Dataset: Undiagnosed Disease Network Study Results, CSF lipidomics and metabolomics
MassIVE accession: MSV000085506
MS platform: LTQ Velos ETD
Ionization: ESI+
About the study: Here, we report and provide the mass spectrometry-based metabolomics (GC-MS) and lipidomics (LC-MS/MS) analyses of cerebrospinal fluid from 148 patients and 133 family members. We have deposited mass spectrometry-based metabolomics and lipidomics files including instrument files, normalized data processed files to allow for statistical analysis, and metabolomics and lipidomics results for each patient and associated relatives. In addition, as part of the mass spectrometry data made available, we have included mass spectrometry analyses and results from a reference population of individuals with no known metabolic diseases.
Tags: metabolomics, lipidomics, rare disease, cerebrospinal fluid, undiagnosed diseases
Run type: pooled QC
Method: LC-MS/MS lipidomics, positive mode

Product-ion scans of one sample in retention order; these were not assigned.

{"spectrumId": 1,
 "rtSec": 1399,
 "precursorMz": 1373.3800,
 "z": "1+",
 "mz": [344.0527, 355.0816, 355.9776, 357.1794, 429.1670, 430.1012, 431.1716, 505.2239, 507.1322, 1321.3918, 1336.6300, 1337.4081, 1338.2170, 1373.3737],
 "intensity": [1, 1, 1, 1, 1, 1, 3, 2, 1, 1, 2, 3, 12, 100]}

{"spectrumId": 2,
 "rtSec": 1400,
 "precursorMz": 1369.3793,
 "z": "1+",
 "mz": [355.0291, 356.1422, 371.1115, 429.3316, 430.1594, 431.0768, 445.1863, 503.1143, 505.0184, 579.2712, 1096.8246, 1333.8837, 1334.7424, 1335.4928],
 "intensity": [39, 27, 14, 32, 30, 30, 16, 25, 13, 11, 13, 22, 100, 92]}

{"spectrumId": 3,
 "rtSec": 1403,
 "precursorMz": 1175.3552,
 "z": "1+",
 "mz": [343.2050, 356.9430, 429.0942, 431.0684, 579.1036, 652.1103, 814.7944, 998.8040, 1058.5708, 1069.3315, 1113.1101, 1118.7845, 1144.1539, 1158.5690],
 "intensity": [34, 78, 77, 57, 59, 39, 39, 39, 32, 40, 100, 41, 47, 53]}

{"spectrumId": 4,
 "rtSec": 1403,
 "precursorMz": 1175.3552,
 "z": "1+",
 "mz": [281.0984, 299.0378, 355.0768, 356.1075, 429.0634, 524.3940, 536.8400, 545.4912, 547.2325, 548.3420, 574.5145, 1086.9760, 1090.6353, 1111.8188],
 "intensity": [29, 19, 39, 45, 51, 18, 17, 22, 33, 29, 18, 47, 100, 19]}

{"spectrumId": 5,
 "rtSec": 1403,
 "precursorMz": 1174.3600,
 "mz": [355.1306, 429.0704, 462.2448, 547.2336, 548.2783, 837.7370, 1085.9005, 1089.5464, 1091.9762, 1099.0514, 1111.2369, 1126.1379, 1139.3066, 1155.5847],
 "intensity": [43, 94, 29, 62, 66, 23, 100, 77, 26, 26, 94, 33, 31, 24]}

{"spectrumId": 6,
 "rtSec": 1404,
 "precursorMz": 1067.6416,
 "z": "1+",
 "mz": [843.3936, 899.4554, 955.5175, 1011.5800],
 "intensity": [4, 21, 100, 12]}

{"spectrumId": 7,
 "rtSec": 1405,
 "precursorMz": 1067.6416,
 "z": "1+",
 "mz": [955.5386, 956.4993, 1011.6465, 1012.4766],
 "intensity": [16, 6, 100, 33]}

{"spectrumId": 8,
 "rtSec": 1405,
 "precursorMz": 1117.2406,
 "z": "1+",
 "mz": [773.5394, 893.2088, 907.1907, 955.8074, 980.1489, 981.2267, 1068.9635, 1074.8000, 1075.9885, 1083.2604, 1085.2434, 1089.8340, 1090.6614, 1100.9894],
 "intensity": [38, 47, 39, 30, 41, 45, 90, 89, 63, 95, 49, 76, 100, 81]}

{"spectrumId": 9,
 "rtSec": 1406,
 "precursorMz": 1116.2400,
 "mz": [757.1016, 905.0521, 954.0751, 979.1774, 1011.6917, 1028.1890, 1058.8010, 1067.3522, 1075.0708, 1077.0204, 1083.3097, 1088.7400, 1097.3927, 1099.2871],
 "intensity": [23, 31, 30, 46, 21, 71, 28, 100, 27, 24, 34, 67, 21, 27]}

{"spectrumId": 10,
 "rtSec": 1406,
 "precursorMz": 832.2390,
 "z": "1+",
 "mz": [147.0657, 149.0449, 221.0844, 225.0431, 239.0950, 266.9991, 281.0511, 285.0097, 299.0618, 341.0178, 355.0701, 359.0285, 400.9848, 415.0368],
 "intensity": [14, 24, 51, 13, 9, 14, 54, 15, 23, 31, 100, 14, 13, 24]}

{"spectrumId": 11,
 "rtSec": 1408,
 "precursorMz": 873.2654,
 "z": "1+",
 "mz": [710.7462, 711.6028, 730.9873, 787.5839, 788.4684, 813.6257, 814.7222, 836.6440, 837.5638, 838.7137, 854.8036, 855.6727, 856.7036, 858.8495],
 "intensity": [55, 27, 41, 69, 47, 45, 100, 32, 40, 64, 87, 89, 32, 26]}

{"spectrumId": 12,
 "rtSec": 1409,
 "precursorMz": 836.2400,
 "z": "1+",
 "mz": [268.9898, 281.0734, 282.0569, 283.0388, 355.0449, 356.0770, 357.1077, 358.0869, 359.0668, 431.1258, 505.1483, 506.1335, 507.1122, 819.2179],
 "intensity": [10, 17, 12, 17, 56, 54, 100, 43, 31, 16, 20, 12, 11, 12]}

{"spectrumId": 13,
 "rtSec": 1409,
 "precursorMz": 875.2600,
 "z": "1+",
 "mz": [184.0207, 281.2609, 355.0084, 429.4483, 607.5875, 611.2256, 691.7731, 713.7092, 727.7903, 750.7376, 774.9806, 811.5493, 845.4395, 857.2724],
 "intensity": [100, 18, 10, 28, 19, 10, 30, 21, 30, 12, 16, 62, 21, 35]}

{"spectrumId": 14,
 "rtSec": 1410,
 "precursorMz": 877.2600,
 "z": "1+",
 "mz": [401.1609, 462.1483, 534.8863, 649.6727, 747.3784, 789.0968, 817.7267, 821.5951, 826.8638, 840.8328, 851.7909, 858.9292, 859.6085, 860.8035],
 "intensity": [52, 32, 49, 39, 34, 78, 100, 39, 30, 47, 60, 68, 43, 38]}

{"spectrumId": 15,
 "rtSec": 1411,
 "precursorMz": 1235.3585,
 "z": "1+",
 "mz": [281.0101, 341.1190, 355.0207, 371.2431, 429.0561, 430.1500, 431.1620, 503.0961, 504.1518, 505.1128, 1185.8459, 1186.6410, 1187.3416, 1201.3119],
 "intensity": [16, 8, 22, 12, 38, 45, 23, 19, 11, 13, 30, 32, 100, 16]}

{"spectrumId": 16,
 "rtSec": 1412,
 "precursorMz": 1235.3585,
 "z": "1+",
 "mz": [281.0749, 282.0931, 341.1006, 355.0914, 356.1346, 371.1789, 429.1402, 430.1131, 445.0438, 503.1649, 504.1425, 1185.5842, 1186.3168, 1200.3951],
 "intensity": [15, 6, 7, 37, 7, 6, 36, 16, 8, 38, 18, 47, 100, 16]}

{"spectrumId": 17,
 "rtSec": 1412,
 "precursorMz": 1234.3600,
 "mz": [281.0649, 341.0192, 355.0010, 371.1103, 429.1363, 503.1580, 725.0543, 963.2132, 1089.7760, 1090.8192, 1183.8633, 1184.5823, 1185.3625, 1199.3350],
 "intensity": [10, 6, 28, 10, 63, 27, 7, 5, 13, 8, 10, 26, 100, 25]}

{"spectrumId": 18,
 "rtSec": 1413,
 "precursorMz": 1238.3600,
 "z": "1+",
 "mz": [355.2208, 357.1392, 429.1237, 430.1041, 431.1924, 503.0305, 504.2531, 507.1360, 1186.5043, 1187.5458, 1188.7133, 1189.3615, 1202.2928, 1203.4597],
 "intensity": [14, 23, 30, 17, 32, 15, 15, 15, 12, 13, 66, 100, 12, 35]}

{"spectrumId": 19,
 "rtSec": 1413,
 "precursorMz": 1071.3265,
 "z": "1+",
 "mz": [281.0384, 325.0812, 341.0866, 343.1393, 355.1037, 356.2129, 357.0911, 371.0358, 373.0677, 429.1510, 445.0418, 446.1892, 447.1197, 727.5451],
 "intensity": [52, 50, 98, 48, 41, 69, 70, 69, 45, 92, 100, 47, 47, 38]}

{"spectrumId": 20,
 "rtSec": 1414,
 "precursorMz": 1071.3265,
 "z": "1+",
 "mz": [299.0641, 325.0178, 341.2018, 355.0244, 356.0255, 371.1654, 372.1955, 429.1019, 445.1753, 446.1420, 519.0876, 959.7001, 1014.7222, 1015.6381],
 "intensity": [18, 24, 32, 60, 36, 89, 24, 34, 61, 42, 31, 17, 53, 100]}

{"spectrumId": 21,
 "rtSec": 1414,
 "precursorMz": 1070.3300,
 "mz": [281.0213, 341.0428, 355.1658, 371.0787, 429.1245, 445.1512, 503.1376, 519.1401, 956.7753, 957.6378, 958.7358, 1013.5608, 1014.6675, 1015.6195],
 "intensity": [8, 9, 20, 23, 19, 25, 5, 10, 4, 6, 15, 100, 96, 4]}

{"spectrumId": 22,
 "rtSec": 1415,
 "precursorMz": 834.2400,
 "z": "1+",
 "mz": [147.0656, 149.0448, 221.0841, 281.0509, 282.0515, 283.0482, 285.0096, 299.0618, 341.0175, 343.0152, 355.0699, 356.0700, 357.0679, 415.0367],
 "intensity": [27, 45, 72, 67, 23, 28, 20, 27, 32, 21, 100, 53, 63, 22]}

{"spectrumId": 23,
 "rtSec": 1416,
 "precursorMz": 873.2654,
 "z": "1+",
 "mz": [528.4280, 548.4338, 635.9684, 796.9064, 797.8370, 811.5644, 812.6241, 813.7160, 827.8622, 830.2520, 840.8994, 844.0494, 855.7889, 858.9261],
 "intensity": [68, 42, 40, 42, 75, 86, 100, 70, 88, 58, 38, 44, 99, 44]}

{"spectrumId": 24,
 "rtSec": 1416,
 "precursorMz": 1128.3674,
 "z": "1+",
 "mz": [355.0370, 356.2028, 429.2312, 502.9051, 841.8339, 1037.4131, 1041.3672, 1044.5094, 1077.2423, 1078.9294, 1082.4586, 1093.0422, 1111.2822, 1111.9247],
 "intensity": [62, 74, 59, 76, 70, 75, 99, 93, 100, 56, 90, 83, 58, 77]}

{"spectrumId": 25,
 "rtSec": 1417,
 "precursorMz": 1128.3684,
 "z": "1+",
 "mz": [355.1523, 371.3459, 429.1475, 783.6625, 846.5732, 1008.7457, 1037.3555, 1040.1895, 1043.6689, 1045.8973, 1067.8842, 1076.4200, 1094.1331, 1110.9688],
 "intensity": [53, 23, 26, 31, 24, 37, 43, 49, 42, 22, 38, 25, 23, 100]}

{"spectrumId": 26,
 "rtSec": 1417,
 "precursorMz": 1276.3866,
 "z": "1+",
 "mz": [267.1341, 281.1690, 669.4988, 759.1550, 1101.2030, 1115.2744, 1133.3624, 1136.1157, 1158.8075, 1189.0680, 1195.2251, 1219.5192, 1239.2731, 1241.7109],
 "intensity": [21, 69, 23, 25, 59, 22, 39, 49, 36, 100, 63, 21, 47, 75]}

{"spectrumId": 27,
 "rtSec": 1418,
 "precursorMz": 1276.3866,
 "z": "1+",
 "mz": [590.2568, 683.8538, 944.5460, 1133.5153, 1185.9316, 1187.3466, 1188.0283, 1218.0059, 1223.7007, 1224.7004, 1234.0583, 1237.0654, 1240.0674, 1258.2948],
 "intensity": [11, 12, 11, 8, 15, 10, 100, 29, 16, 9, 15, 9, 13, 21]}

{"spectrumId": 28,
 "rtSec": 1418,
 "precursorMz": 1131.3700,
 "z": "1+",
 "mz": [355.1046, 356.9669, 445.2112, 504.1504, 506.2875, 993.6961, 1038.9281, 1040.3982, 1042.9642, 1046.3104, 1062.4222, 1073.6228, 1112.8984, 1113.9041],
 "intensity": [53, 80, 66, 41, 45, 40, 65, 54, 100, 48, 38, 83, 40, 72]}

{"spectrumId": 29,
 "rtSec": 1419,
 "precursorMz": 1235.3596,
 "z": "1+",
 "mz": [280.9969, 342.0264, 355.1371, 429.0812, 430.0408, 431.1586, 503.1390, 746.1273, 789.4673, 910.4971, 1151.9921, 1171.1987, 1187.2357, 1201.3474],
 "intensity": [13, 15, 37, 21, 14, 29, 22, 12, 16, 17, 13, 15, 100, 18]}

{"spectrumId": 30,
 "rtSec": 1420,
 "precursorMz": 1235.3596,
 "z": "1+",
 "mz": [250.0111, 355.1540, 356.2131, 429.0769, 430.2448, 503.0505, 584.4053, 725.2822, 759.2481, 1091.8008, 1176.7745, 1184.9031, 1186.1998, 1200.3788],
 "intensity": [6, 25, 20, 12, 10, 7, 13, 9, 6, 11, 13, 14, 100, 18]}

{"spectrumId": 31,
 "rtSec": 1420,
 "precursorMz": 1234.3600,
 "mz": [281.0984, 341.0934, 429.0634, 503.1782, 1010.6241, 1115.9331, 1130.0537, 1145.5251, 1173.9417, 1175.0647, 1175.9849, 1184.8289, 1185.4738, 1215.9817],
 "intensity": [24, 20, 69, 19, 23, 24, 27, 31, 33, 23, 28, 100, 32, 20]}

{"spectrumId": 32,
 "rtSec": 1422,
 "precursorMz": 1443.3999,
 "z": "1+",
 "mz": [325.0756, 341.0064, 355.1451, 356.0742, 429.1284, 430.1561, 431.0652, 445.0967, 503.1536, 505.2398, 576.9138, 1407.1597, 1408.5465, 1409.3516],
 "intensity": [9, 14, 51, 19, 64, 13, 22, 14, 43, 13, 8, 12, 100, 98]}

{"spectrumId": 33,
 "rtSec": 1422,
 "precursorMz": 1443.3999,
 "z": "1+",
 "mz": [324.9708, 340.9772, 355.0461, 356.1561, 429.0616, 429.9764, 445.1378, 503.0349, 504.1597, 577.1521, 1405.9982, 1406.9818, 1407.6660, 1408.3115],
 "intensity": [11, 12, 38, 7, 58, 29, 11, 34, 14, 7, 9, 35, 14, 100]}

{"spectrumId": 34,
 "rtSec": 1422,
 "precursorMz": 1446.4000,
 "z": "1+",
 "mz": [354.9968, 356.3637, 357.0775, 429.1113, 430.0883, 431.1201, 445.1927, 503.2025, 504.1347, 505.1284, 1394.6439, 1409.7267, 1410.5863, 1411.2394],
 "intensity": [13, 10, 10, 19, 18, 11, 9, 7, 8, 6, 6, 18, 51, 100]}

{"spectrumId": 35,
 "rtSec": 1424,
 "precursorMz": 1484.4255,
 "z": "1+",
 "mz": [500.9761, 946.6887, 1322.1996, 1393.0685, 1414.3759, 1449.2802],
 "intensity": [59, 100, 25, 51, 86, 79]}

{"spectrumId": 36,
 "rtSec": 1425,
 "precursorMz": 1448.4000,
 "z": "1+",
 "mz": [149.1314, 195.1595, 349.2377, 456.1742, 531.7008, 562.3517, 646.0225, 653.9112, 670.4547, 688.8929, 890.6027, 936.7983, 946.5244, 1283.5150],
 "intensity": [81, 88, 88, 92, 83, 98, 94, 86, 94, 86, 97, 100, 86, 84]}

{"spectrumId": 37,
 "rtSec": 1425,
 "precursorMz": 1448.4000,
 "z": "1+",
 "mz": [357.0712, 358.0976, 429.0240, 430.2000, 431.0498, 432.2039, 1412.2543, 1413.2329],
 "intensity": [12, 13, 14, 14, 28, 18, 52, 100]}

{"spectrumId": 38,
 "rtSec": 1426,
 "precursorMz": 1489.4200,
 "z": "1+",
 "mz": [377.1915, 746.4347, 1137.2568, 1167.0148, 1217.0353, 1267.2430, 1276.0865, 1364.0205, 1367.9690, 1400.9487, 1401.9045, 1453.4248, 1455.5758, 1473.4818],
 "intensity": [27, 28, 35, 29, 25, 100, 29, 30, 29, 26, 35, 31, 58, 98]}

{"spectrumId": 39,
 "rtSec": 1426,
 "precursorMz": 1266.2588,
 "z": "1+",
 "mz": [1040.2020, 1053.9108, 1128.0734, 1144.3621, 1159.2582, 1160.3190, 1178.8501, 1207.1464, 1208.9719, 1210.0018, 1214.1814, 1216.2834, 1232.3052, 1233.7252],
 "intensity": [23, 17, 21, 14, 14, 27, 9, 15, 17, 13, 13, 100, 49, 10]}

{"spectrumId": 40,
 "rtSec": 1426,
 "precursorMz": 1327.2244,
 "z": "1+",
 "mz": [1130.8572, 1174.8860, 1203.2228, 1204.6741, 1205.3301, 1220.9988, 1243.3667, 1269.1481, 1270.8529, 1276.9060, 1277.6460, 1290.8542, 1293.2113, 1310.1610],
 "intensity": [48, 43, 62, 52, 32, 78, 59, 31, 33, 100, 74, 74, 97, 93]}

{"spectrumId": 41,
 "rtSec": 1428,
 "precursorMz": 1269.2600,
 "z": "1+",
 "mz": [1041.8729, 1129.6337, 1130.2515, 1152.8260, 1153.8219, 1162.1620, 1209.9585, 1217.4309, 1218.2042, 1231.6196, 1233.5853, 1234.2906, 1251.3213, 1252.0271],
 "intensity": [23, 22, 25, 12, 17, 49, 13, 36, 100, 12, 17, 74, 14, 24]}

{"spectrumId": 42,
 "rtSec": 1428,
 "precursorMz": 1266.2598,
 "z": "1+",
 "mz": [595.1765, 951.0369, 965.3845, 1053.1288, 1069.2300, 1127.0538, 1143.2115, 1159.0862, 1214.6006, 1215.3245, 1230.0658, 1231.2411, 1233.3630, 1249.0631],
 "intensity": [14, 14, 16, 49, 14, 29, 17, 21, 22, 100, 22, 58, 17, 30]}

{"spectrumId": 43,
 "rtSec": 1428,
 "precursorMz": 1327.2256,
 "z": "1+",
 "mz": [678.1371, 700.6110, 860.6067, 957.1640, 960.5502, 1100.0615, 1130.1169, 1188.2432, 1203.2137, 1218.1986, 1241.6851, 1267.9308, 1276.0238, 1291.9370],
 "intensity": [18, 23, 22, 18, 21, 26, 25, 92, 23, 20, 24, 45, 100, 28]}

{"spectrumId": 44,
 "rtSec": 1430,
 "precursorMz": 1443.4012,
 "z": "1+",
 "mz": [324.9814, 340.9507, 355.1711, 356.0645, 429.1577, 430.3740, 431.1552, 446.0865, 503.1531, 504.1887, 505.2569, 595.0804, 1408.2954, 1409.2478],
 "intensity": [9, 7, 39, 12, 40, 14, 11, 12, 30, 7, 13, 8, 46, 100]}

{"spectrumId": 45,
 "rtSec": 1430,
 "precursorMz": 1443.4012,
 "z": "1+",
 "mz": [325.1129, 340.9624, 355.1284, 356.1050, 371.2837, 429.0955, 430.1830, 503.1431, 1038.3204, 1263.4374, 1354.8602, 1406.7158, 1407.5345, 1408.2792],
 "intensity": [7, 8, 33, 12, 6, 66, 12, 40, 8, 8, 9, 24, 39, 100]}

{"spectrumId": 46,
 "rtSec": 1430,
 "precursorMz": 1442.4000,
 "mz": [325.2317, 341.1062, 355.1740, 371.1322, 429.0137, 445.1433, 503.0878, 518.4783, 1196.3945, 1390.2209, 1391.1876, 1405.7372, 1406.7513, 1407.3865],
 "intensity": [25, 27, 36, 14, 73, 8, 50, 7, 14, 9, 12, 23, 73, 100]}

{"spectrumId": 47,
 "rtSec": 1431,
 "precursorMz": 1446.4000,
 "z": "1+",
 "mz": [355.0743, 359.1146, 429.0629, 431.1785, 487.1239, 503.1844, 504.1445, 505.2001, 520.1069, 950.4164, 1171.5225, 1409.0337, 1410.3942, 1411.3314],
 "intensity": [28, 9, 17, 15, 6, 14, 9, 10, 10, 6, 9, 20, 46, 100]}

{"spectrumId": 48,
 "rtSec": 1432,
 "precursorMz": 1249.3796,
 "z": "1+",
 "mz": [355.1289, 357.1870, 429.1181, 430.0379, 431.0114, 503.1586, 505.1464, 1161.9263, 1186.4397, 1187.3414, 1190.0076, 1190.9390, 1192.0509, 1192.8273],
 "intensity": [80, 30, 25, 38, 34, 25, 31, 42, 54, 100, 31, 27, 37, 46]}

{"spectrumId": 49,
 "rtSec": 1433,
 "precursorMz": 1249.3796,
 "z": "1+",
 "mz": [429.1874, 430.1570, 503.2200, 1087.1614, 1138.2175, 1159.3986, 1160.8091, 1170.3867, 1185.3970, 1186.2413, 1190.0096, 1191.0122, 1192.0846, 1214.1997],
 "intensity": [90, 27, 100, 66, 32, 32, 50, 32, 55, 85, 62, 89, 50, 40]}

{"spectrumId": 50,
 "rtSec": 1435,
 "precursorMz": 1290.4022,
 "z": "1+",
 "mz": [821.9454, 984.7733, 1148.8290, 1173.1346, 1175.8029, 1203.1038, 1205.9998, 1206.8224, 1219.2329, 1225.7031, 1234.9557, 1254.8273, 1272.6722, 1275.1422],
 "intensity": [52, 47, 48, 37, 41, 51, 64, 100, 55, 43, 42, 50, 68, 52]}

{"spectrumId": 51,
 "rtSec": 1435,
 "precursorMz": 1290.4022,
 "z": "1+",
 "mz": [839.9023, 1005.8071, 1062.7937, 1120.0391, 1127.6018, 1154.4677, 1157.2067, 1206.1825, 1228.9268, 1230.0645, 1236.6785, 1252.8229, 1258.1132, 1273.6117],
 "intensity": [35, 100, 40, 43, 61, 44, 48, 31, 36, 55, 42, 31, 35, 33]}

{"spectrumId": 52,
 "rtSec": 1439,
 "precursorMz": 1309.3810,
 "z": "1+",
 "mz": [340.9667, 355.0354, 356.0916, 429.0763, 430.1624, 503.1424, 504.2394, 505.1545, 576.9532, 1245.0781, 1259.4565, 1260.5231, 1261.2893, 1275.4067],
 "intensity": [16, 46, 15, 37, 22, 21, 11, 10, 8, 12, 30, 68, 100, 47]}

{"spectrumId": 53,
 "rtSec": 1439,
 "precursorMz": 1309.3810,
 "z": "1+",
 "mz": [281.0731, 282.0492, 341.0443, 355.0087, 356.0630, 429.1552, 430.1558, 503.0115, 504.1141, 1221.0323, 1259.0526, 1260.0538, 1273.8588, 1274.4595],
 "intensity": [11, 10, 16, 50, 19, 43, 31, 39, 13, 11, 28, 100, 10, 26]}

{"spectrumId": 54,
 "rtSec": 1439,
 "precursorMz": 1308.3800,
 "mz": [281.1101, 341.0546, 355.0621, 370.9958, 429.0320, 445.2159, 503.1000, 576.9492, 1086.1924, 1219.7023, 1257.0259, 1258.6692, 1259.3263, 1273.1785],
 "intensity": [15, 19, 56, 16, 86, 15, 62, 10, 9, 17, 10, 72, 100, 56]}

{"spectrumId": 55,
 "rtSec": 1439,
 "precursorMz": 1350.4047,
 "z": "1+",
 "mz": [504.1000, 1026.7819, 1070.7518, 1086.1641, 1104.9496, 1233.0582, 1247.5515, 1267.1273, 1289.9701, 1293.1416, 1323.8062, 1332.9370, 1333.9233, 1335.2294],
 "intensity": [22, 21, 32, 39, 52, 45, 20, 24, 31, 35, 64, 74, 100, 60]}

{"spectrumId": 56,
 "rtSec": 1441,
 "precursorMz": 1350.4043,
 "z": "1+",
 "mz": [429.0219, 766.7490, 905.2609, 1026.1501, 1204.9459, 1218.6381, 1233.7670, 1252.9723, 1262.2662, 1265.1453, 1292.2755, 1314.3706, 1332.9080],
 "intensity": [12, 31, 9, 25, 62, 14, 22, 14, 68, 19, 33, 7, 100]}

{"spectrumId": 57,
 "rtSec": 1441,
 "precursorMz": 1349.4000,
 "mz": [295.0404, 811.7949, 905.2500, 932.8390, 986.3987, 1009.5986, 1039.3019, 1049.1820, 1202.3693, 1207.2152, 1261.2806, 1289.9325, 1312.3818, 1330.6299],
 "intensity": [71, 100, 72, 32, 54, 58, 80, 61, 47, 32, 68, 30, 97, 66]}

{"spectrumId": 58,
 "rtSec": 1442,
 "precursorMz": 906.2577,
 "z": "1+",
 "mz": [147.0656, 149.0448, 207.0324, 221.0843, 225.0430, 281.0511, 285.0095, 299.0617, 341.0176, 355.0700, 359.0284, 400.9847, 415.0367, 429.0883],
 "intensity": [21, 36, 19, 75, 28, 59, 20, 25, 95, 100, 42, 21, 21, 33]}

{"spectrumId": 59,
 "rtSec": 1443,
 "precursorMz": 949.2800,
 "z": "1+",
 "mz": [427.4194, 429.2244, 853.5581, 864.0106, 866.2403, 889.7193, 890.9119, 898.6613, 911.3096, 913.9500, 918.7532, 930.7964, 933.1437, 934.9608],
 "intensity": [38, 49, 46, 92, 32, 58, 33, 32, 33, 84, 32, 45, 100, 81]}

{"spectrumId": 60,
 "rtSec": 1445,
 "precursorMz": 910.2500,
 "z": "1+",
 "mz": [341.0189, 342.0802, 343.1016, 355.0811, 356.0630, 357.0649, 358.0591, 359.1428, 429.0729, 430.1124, 431.1016, 432.0936, 433.0781, 893.2990],
 "intensity": [14, 11, 23, 30, 27, 48, 15, 13, 39, 48, 100, 44, 36, 12]}
